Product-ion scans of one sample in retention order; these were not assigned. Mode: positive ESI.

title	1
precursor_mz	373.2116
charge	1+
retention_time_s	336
#ProductMz,Height
123.0807,10
268.0971,999
269.1006,82
286.1076,486
287.1111,45
300.1234,135
301.1265,13

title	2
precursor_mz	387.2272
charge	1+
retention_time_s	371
#ProductMz,Height
268.0970,999
269.1004,97
286.1075,475
287.1110,47
314.1389,121
315.1423,11

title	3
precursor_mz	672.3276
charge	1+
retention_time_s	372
#ProductMz,Height
268.0968,999
269.1000,82
286.1072,346
287.1106,28
314.1385,480
315.1418,49

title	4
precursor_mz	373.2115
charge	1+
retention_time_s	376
#ProductMz,Height
101.0598,24
107.0853,15
109.1012,17
113.0598,27
118.1205,12
123.0805,43
128.1345,11
137.0962,18
139.0751,16
139.1116,11
141.0905,13
151.1118,12
151.9379,12
169.0860,23
174.1775,12
221.1171,19
231.1385,12
263.2014,11
267.1956,13
268.0970,999
269.1004,136
286.1075,459
287.1108,43
287.2638,11
314.1388,131
333.1118,22
342.1186,28
348.3054,11

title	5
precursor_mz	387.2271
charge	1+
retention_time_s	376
#ProductMz,Height
113.0596,10
123.0804,14
268.0970,999
269.1003,95
286.1075,484
287.1110,46
314.1387,115
315.1422,17

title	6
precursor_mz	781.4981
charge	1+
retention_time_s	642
#ProductMz,Height
176.9922,13
179.0294,44
198.9744,946
199.9780,10
216.9851,60
226.9518,13
315.2270,12
423.1885,23
437.2041,30
451.2206,27
475.2446,18
489.2593,23
497.2266,23
511.2411,39
525.2570,15
591.5372,10
593.5519,11
603.5346,40
707.4587,24
763.4863,18
781.4971,999

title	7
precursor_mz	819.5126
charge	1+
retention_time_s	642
#ProductMz,Height
123.0417,20
176.9925,16
183.0006,11
198.9744,937
216.9232,15
216.9852,47
226.9516,34
341.2430,19
449.2045,22
501.2591,32
515.2760,13
523.2418,47
529.2903,12
551.2732,20
745.4755,14
801.5026,15
819.5126,999

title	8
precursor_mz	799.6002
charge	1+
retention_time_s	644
#ProductMz,Height
109.1011,20
123.0415,23
146.9818,999
147.9852,28
176.9924,30
181.0837,13
184.0736,25
195.0030,907
196.0062,98
197.0071,41
214.9483,12
226.9518,15
455.2536,37
593.5508,226
594.5539,174
595.5569,31
603.5355,27
604.5385,89
605.5410,46
615.5328,478
616.5361,494
617.5391,81
626.5198,35
627.5209,21
739.5244,131
740.5289,166
741.5307,26
799.5996,79

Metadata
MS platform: Q Exactive
Run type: pooled QC
Method: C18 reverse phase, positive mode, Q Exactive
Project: Populus trees 153 microbial isolates
Repository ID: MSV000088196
